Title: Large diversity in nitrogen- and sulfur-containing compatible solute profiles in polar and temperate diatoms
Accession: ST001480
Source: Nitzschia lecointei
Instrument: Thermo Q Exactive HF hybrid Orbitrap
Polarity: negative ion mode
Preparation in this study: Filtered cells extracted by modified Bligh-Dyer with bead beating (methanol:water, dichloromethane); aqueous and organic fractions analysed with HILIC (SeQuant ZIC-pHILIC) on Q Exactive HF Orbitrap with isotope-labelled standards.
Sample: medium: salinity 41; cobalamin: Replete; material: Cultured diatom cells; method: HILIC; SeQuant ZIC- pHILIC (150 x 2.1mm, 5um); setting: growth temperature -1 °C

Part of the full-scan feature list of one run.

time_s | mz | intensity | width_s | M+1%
931 | 60.967 | 7.1e5 | 16 | -
933 | 61.000 | 1.3e6 | 71 | -
938 | 209.009 | 1.0e6 | 11 | 20
940 | 106.040 | 1.4e7 | 8 | 5
940 | 107.035 | 4.4e6 | 4 | 4
940 | 109.040 | 4.0e6 | 7 | 4
940 | 83.024 | 3.5e6 | 7 | -
940 | 91.029 | 2.4e6 | 8 | -
940 | 132.056 | 2.4e6 | 23 | -
940 | 65.013 | 2.1e6 | 4 | -
940 | 145.051 | 2.0e6 | 7 | -
940 | 148.051 | 1.6e6 | 4 | -
940 | 92.024 | 1.6e6 | 4 | -
940 | 136.051 | 1.5e6 | 4 | -
940 | 68.013 | 1.5e6 | 7 | -
940 | 131.035 | 1.3e6 | 4 | -
940 | 163.062 | 1.3e6 | 4 | -
940 | 122.035 | 1.3e6 | 4 | -
940 | 66.009 | 1.3e6 | 5 | -
940 | 134.035 | 1.1e6 | 8 | -
940 | 82.029 | 1.1e6 | 6 | -
940 | 105.045 | 1.1e6 | 4 | -
940 | 120.056 | 1.1e6 | 21 | -
940 | 121.051 | 1.1e6 | 8 | -
940 | 157.051 | 1.1e6 | 4 | -
940 | 108.019 | 1.0e6 | 4 | -
940 | 130.040 | 1.0e6 | 6 | -
940 | 159.067 | 9.9e5 | 5 | -
940 | 118.040 | 9.8e5 | 4 | -
940 | 82.040 | 9.6e5 | 4 | -
940 | 150.066 | 9.5e5 | 7 | -
940 | 171.067 | 9.5e5 | 5 | -
940 | 107.024 | 8.8e5 | 4 | -
940 | 133.051 | 8.8e5 | 6 | -
940 | 81.045 | 8.1e5 | 32 | -
940 | 65.997 | 8.0e5 | 6 | -
940 | 95.024 | 7.4e5 | 6 | -
940 | 175.062 | 7.3e5 | 7 | -
949 | 107.035 | 3.0e6 | 16 | -
949 | 68.013 | 1.1e6 | 7 | -
949 | 65.013 | 1.1e6 | 12 | -
956 | 60.983 | 1.2e6 | 31 | -
967 | 106.040 | 5.7e6 | 7 | -
974 | 60.983 | 1.3e6 | 11 | -
981 | 61.001 | 9.2e5 | 6 | -
991 | 106.040 | 5.5e6 | 35 | -
993 | 60.983 | 1.1e6 | 10 | -
997 | 61.000 | 1.3e6 | 42 | -
1008 | 60.008 | 1.6e6 | 132 | -
1012 | 61.000 | 1.4e6 | 39 | -
1016 | 60.983 | 1.3e6 | 38 | -
1020 | 60.983 | 9.8e5 | 8 | -
1021 | 107.035 | 4.8e6 | 7 | -
1021 | 148.051 | 1.3e6 | 8 | -
1021 | 131.035 | 1.2e6 | 4 | -
1021 | 121.051 | 1.2e6 | 7 | -
1021 | 92.024 | 1.2e6 | 12 | -
1021 | 105.045 | 1.1e6 | 6 | -
1021 | 122.035 | 1.0e6 | 10 | -
1021 | 134.035 | 1.0e6 | 11 | -
1021 | 118.040 | 1.0e6 | 4 | -
1021 | 130.040 | 9.5e5 | 7 | -
1021 | 123.055 | 8.5e5 | 10 | -
1021 | 157.051 | 8.0e5 | 11 | -
1021 | 150.066 | 7.5e5 | 16 | -
1024 | 90.970 | 1.4e6 | 205 | -
1031 | 60.008 | 1.7e6 | 77 | -
1040 | 106.040 | 1.1e7 | 7 | -
1040 | 107.035 | 3.7e6 | 11 | 5
1040 | 109.040 | 3.3e6 | 5 | -
1040 | 83.024 | 2.9e6 | 5 | -
1040 | 65.013 | 1.9e6 | 4 | -
1040 | 91.029 | 1.8e6 | 7 | -
1040 | 132.056 | 1.7e6 | 15 | 8
1040 | 145.051 | 1.6e6 | 6 | -
1040 | 68.013 | 1.3e6 | 4 | -
1040 | 92.024 | 1.1e6 | 4 | -
1040 | 122.035 | 1.1e6 | 4 | -
1040 | 148.051 | 1.0e6 | 6 | -
1040 | 66.009 | 1.0e6 | 4 | -
1040 | 136.051 | 1.0e6 | 4 | -
1040 | 163.062 | 1.0e6 | 4 | -
1040 | 134.035 | 9.0e5 | 5 | -
1040 | 82.029 | 8.7e5 | 5 | -
1040 | 120.056 | 8.7e5 | 5 | -
1040 | 131.035 | 8.5e5 | 7 | -
1040 | 81.045 | 7.9e5 | 5 | -
1040 | 105.045 | 7.8e5 | 13 | -
1040 | 133.051 | 7.5e5 | 4 | -
1040 | 130.040 | 7.5e5 | 6 | -
1044 | 60.983 | 1.2e6 | 15 | -
1046 | 61.001 | 1.2e6 | 3 | -
1047 | 118.040 | 7.5e5 | 4 | -
1048 | 61.000 | 1.3e6 | 53 | -
1051 | 65.013 | 1.5e6 | 4 | -
1051 | 68.013 | 1.2e6 | 5 | -
1055 | 60.983 | 1.2e6 | 7 | -
1062 | 83.024 | 3.4e6 | 4 | -
1062 | 109.040 | 3.1e6 | 14 | 6
1062 | 91.029 | 2.0e6 | 11 | -
1062 | 65.013 | 1.9e6 | 4 | -
1062 | 68.013 | 1.9e6 | 4 | -
1062 | 92.024 | 1.3e6 | 9 | -
1062 | 66.009 | 9.8e5 | 10 | -
1062 | 82.029 | 9.7e5 | 10 | -
1062 | 122.035 | 9.6e5 | 13 | -
1062 | 82.040 | 8.4e5 | 4 | -
1064 | 118.040 | 7.4e5 | 7 | -
1065 | 107.035 | 3.3e6 | 10 | 4
1065 | 145.051 | 1.3e6 | 10 | -
1065 | 131.035 | 9.5e5 | 8 | -
1065 | 148.051 | 9.4e5 | 15 | -
1065 | 134.035 | 8.6e5 | 10 | -
1065 | 163.062 | 8.5e5 | 10 | -
1065 | 105.045 | 7.8e5 | 10 | -
1065 | 130.040 | 7.2e5 | 10 | -
1070 | 60.983 | 1.3e6 | 11 | -
1071 | 90.970 | 1.6e6 | 32 | -
1078 | 61.001 | 1.4e6 | 7 | -
1080 | 60.983 | 1.2e6 | 13 | -
1084 | 106.040 | 8.4e6 | 19 | -
1084 | 83.024 | 2.6e6 | 7 | -
1084 | 145.051 | 1.2e6 | 9 | -
1084 | 68.013 | 1.1e6 | 8 | -
1084 | 136.051 | 8.4e5 | 10 | -
1084 | 122.035 | 8.1e5 | 8 | -
1084 | 105.045 | 7.7e5 | 8 | -
1084 | 60.869 | 7.5e5 | 28 | -
1085 | 65.013 | 1.2e6 | 6 | -
1085 | 148.051 | 8.1e5 | 10 | -
1085 | 92.024 | 7.4e5 | 8 | -
1096 | 96.959 | 1.7e6 | 26 | -
1100 | 60.983 | 1.4e6 | 8 | -
1100 | 106.040 | 7.9e6 | 9 | 6
1100 | 83.024 | 2.3e6 | 15 | -
1100 | 96.959 | 2.0e6 | 22 | -
1100 | 65.013 | 1.1e6 | 14 | -
1100 | 68.013 | 9.6e5 | 4 | -
1100 | 122.035 | 8.4e5 | 7 | -
1101 | 131.035 | 9.8e5 | 9 | -
1101 | 163.062 | 7.4e5 | 6 | -
1103 | 134.035 | 8.1e5 | 13 | -
1103 | 130.040 | 7.8e5 | 8 | -
1103 | 118.040 | 7.7e5 | 6 | -
1103 | 90.009 | 7.2e5 | 10 | -
1106 | 145.051 | 1.1e6 | 14 | -
1107 | 61.000 | 1.3e6 | 15 | -
1109 | 60.983 | 1.2e6 | 7 | -
1117 | 60.983 | 1.3e6 | 30 | -
1118 | 106.040 | 5.1e6 | 16 | -
1119 | 61.000 | 1.3e6 | 22 | -
1122 | 173.104 | 6.4e6 | 30 | -
1125 | 96.959 | 1.9e6 | 13 | -
1128 | 61.001 | 1.4e6 | 27 | -
1129 | 60.983 | 1.0e6 | 11 | -
1130 | 131.082 | 1.8e6 | 30 | 7
1134 | 106.040 | 7.9e6 | 12 | -
1137 | 106.040 | 7.4e6 | 4 | -
1137 | 145.051 | 1.1e6 | 5 | -
1143 | 60.983 | 1.1e6 | 3 | -
1144 | 65.013 | 1.2e6 | 5 | -
1145 | 60.008 | 1.7e6 | 157 | -
1147 | 60.983 | 1.2e6 | 12 | -
1148 | 80.964 | 7.4e5 | 64 | -
1152 | 68.013 | 1.1e6 | 27 | -
1154 | 61.002 | 7.5e5 | 7 | -
1156 | 131.035 | 9.9e5 | 7 | -
1160 | 96.959 | 1.5e6 | 28 | -
1163 | 106.040 | 8.5e6 | 13 | -
1163 | 109.040 | 2.6e6 | 22 | -
1163 | 107.035 | 2.6e6 | 13 | -
1163 | 83.024 | 2.2e6 | 22 | -
1163 | 132.056 | 1.6e6 | 9 | -
1163 | 65.013 | 1.1e6 | 5 | -
1163 | 145.051 | 1.1e6 | 19 | -
1163 | 92.024 | 9.5e5 | 27 | -
1163 | 136.051 | 9.5e5 | 16 | -
1163 | 148.051 | 8.4e5 | 5 | -
1163 | 163.062 | 7.7e5 | 12 | -
1163 | 122.035 | 7.6e5 | 7 | -
1163 | 134.035 | 7.2e5 | 26 | -
1167 | 60.967 | 9.0e5 | 14 | -
1177 | 60.983 | 1.2e6 | 9 | -
1178 | 61.000 | 1.2e6 | 9 | -
1187 | 107.035 | 3.0e6 | 8 | -
1187 | 122.035 | 1.0e6 | 7 | -
1187 | 134.035 | 9.2e5 | 8 | -
1187 | 107.024 | 7.1e5 | 7 | -
1188 | 61.001 | 1.3e6 | 18 | -
1188 | 65.013 | 9.8e5 | 9 | -
1190 | 107.035 | 2.1e6 | 7 | -
1190 | 61.001 | 9.9e5 | 4 | -
1191 | 60.983 | 1.2e6 | 14 | -
1197 | 61.001 | 1.3e6 | 12 | -
1198 | 96.959 | 1.4e6 | 40 | -
1199 | 90.970 | 1.7e6 | 125 | -
1200 | 83.024 | 4.8e6 | 4 | -
1200 | 109.040 | 4.5e6 | 5 | 6
1200 | 91.029 | 2.3e6 | 5 | -
1200 | 68.013 | 2.3e6 | 4 | -
